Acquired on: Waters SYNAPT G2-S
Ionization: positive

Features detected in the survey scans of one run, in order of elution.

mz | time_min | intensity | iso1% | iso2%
194.1178 | 18.54 | 5.1e2 | - | -
652.4115 | 18.54 | 4.6e2 | - | -
681.4900 | 18.54 | 3.9e2 | - | -
829.6696 | 18.54 | 3.8e2 | - | -
795.7277 | 18.54 | 3.6e2 | - | -
227.2021 | 18.54 | 3.6e2 | - | -
335.1684 | 18.54 | 3.5e2 | - | -
149.0831 | 18.54 | 3.2e2 | - | -
413.2651 | 18.54 | 2.7e2 | - | -
182.1735 | 18.60 | 6.0e2 | - | -
728.5924 | 18.60 | 4.8e2 | - | -
184.1798 | 18.60 | 4.6e2 | - | -
768.7018 | 18.60 | 4.3e2 | - | -
184.1688 | 18.60 | 3.6e2 | - | -
151.1242 | 18.60 | 3.4e2 | - | -
740.4638 | 18.60 | 3.4e2 | - | -
746.5575 | 18.60 | 3.0e2 | - | -
348.3256 | 18.68 | 1.0e3 | - | -
539.1610 | 18.68 | 7.3e2 | - | -
178.1229 | 18.68 | 6.2e2 | - | -
373.0621 | 18.68 | 4.7e2 | - | -
220.1702 | 18.68 | 4.5e2 | - | -
211.1795 | 18.68 | 3.3e2 | - | -
328.2052 | 18.68 | 3.2e2 | - | -
804.2402 | 18.74 | 1.0e3 | - | -
823.7550 | 18.74 | 7.1e2 | - | -
822.7527 | 18.74 | 6.9e2 | - | -
512.4137 | 18.74 | 6.8e2 | - | -
786.5973 | 18.74 | 6.6e2 | - | -
103.0761 | 18.74 | 6.0e2 | - | -
181.1582 | 18.74 | 4.4e2 | - | -
499.1523 | 18.74 | 4.3e2 | - | -
343.2926 | 18.74 | 3.9e2 | - | -
342.0241 | 18.74 | 3.3e2 | - | -
537.4872 | 18.74 | 3.0e2 | - | -
783.1488 | 18.74 | 2.7e2 | - | -
797.6430 | 18.74 | 2.6e2 | - | -
153.1392 | 18.82 | 7.0e2 | - | -
552.6331 | 18.82 | 4.4e2 | - | -
252.2054 | 18.82 | 3.7e2 | - | -
780.7021 | 18.82 | 3.7e2 | - | -
846.7566 | 18.82 | 3.2e2 | - | -
311.1159 | 18.87 | 3.2e2 | - | -
239.1487 | 18.95 | 7.7e2 | - | -
323.1975 | 18.95 | 7.3e2 | - | -
380.2937 | 18.95 | 7.2e2 | - | -
210.1820 | 18.95 | 6.1e2 | - | -
402.4088 | 18.95 | 4.5e2 | - | -
117.0914 | 18.95 | 3.4e2 | - | -
701.4072 | 18.95 | 3.2e2 | - | -
427.3884 | 18.95 | 3.2e2 | - | -
166.1349 | 18.95 | 3.1e2 | - | -
309.1922 | 18.95 | 2.4e2 | - | -
210.1573 | 19.01 | 6.7e2 | - | -
388.2535 | 19.01 | 5.8e2 | - | -
824.7731 | 19.01 | 5.0e2 | - | -
318.2798 | 19.01 | 4.0e2 | - | -
358.0119 | 19.01 | 3.6e2 | - | -
732.5409 | 19.01 | 3.1e2 | - | -
424.3607 | 19.01 | 3.0e2 | - | -
557.4426 | 19.01 | 2.6e2 | - | -
182.1907 | 19.07 | 8.5e2 | - | -
163.0756 | 19.07 | 7.4e2 | - | -
796.7410 | 19.07 | 7.3e2 | - | -
284.0263 | 19.07 | 6.4e2 | - | -
835.7482 | 19.07 | 5.7e2 | - | -
475.0032 | 19.07 | 3.5e2 | - | -
239.1747 | 19.07 | 3.2e2 | - | -
324.1995 | 19.07 | 3.1e2 | - | -
824.7602 | 19.15 | 8.7e2 | - | -
764.2177 | 19.15 | 7.3e2 | - | -
804.2524 | 19.15 | 5.2e2 | - | -
665.4593 | 19.15 | 4.3e2 | - | -
848.7747 | 19.15 | 4.2e2 | - | -
271.1520 | 19.15 | 3.9e2 | - | -
325.2111 | 19.15 | 3.8e2 | - | -
833.7216 | 19.15 | 3.4e2 | - | -
165.1133 | 19.15 | 2.6e2 | - | -
202.1798 | 19.15 | 2.5e2 | - | -
170.1654 | 19.21 | 5.6e2 | - | -
849.7581 | 19.21 | 5.5e2 | - | -
227.1811 | 19.21 | 5.2e2 | - | -
711.2075 | 19.21 | 5.0e2 | - | -
631.1109 | 19.21 | 4.3e2 | - | -
135.0803 | 19.21 | 4.2e2 | - | -
241.2348 | 19.21 | 4.1e2 | - | -
526.4306 | 19.21 | 3.4e2 | - | -
158.1918 | 19.21 | 3.2e2 | - | -
451.3624 | 19.21 | 2.4e2 | - | -
789.6182 | 19.21 | 2.3e2 | - | -
342.0184 | 19.29 | 7.5e2 | - | -
476.3051 | 19.29 | 5.7e2 | - | -
371.1006 | 19.29 | 4.7e2 | - | -
787.5970 | 19.29 | 4.0e2 | - | -
349.3293 | 19.29 | 3.5e2 | - | -
795.7249 | 19.29 | 3.3e2 | - | -
817.2576 | 19.29 | 3.0e2 | - | -
605.3969 | 19.29 | 2.4e2 | - | -
700.5640 | 19.29 | 2.4e2 | - | -
177.1128 | 19.35 | 9.1e2 | - | -
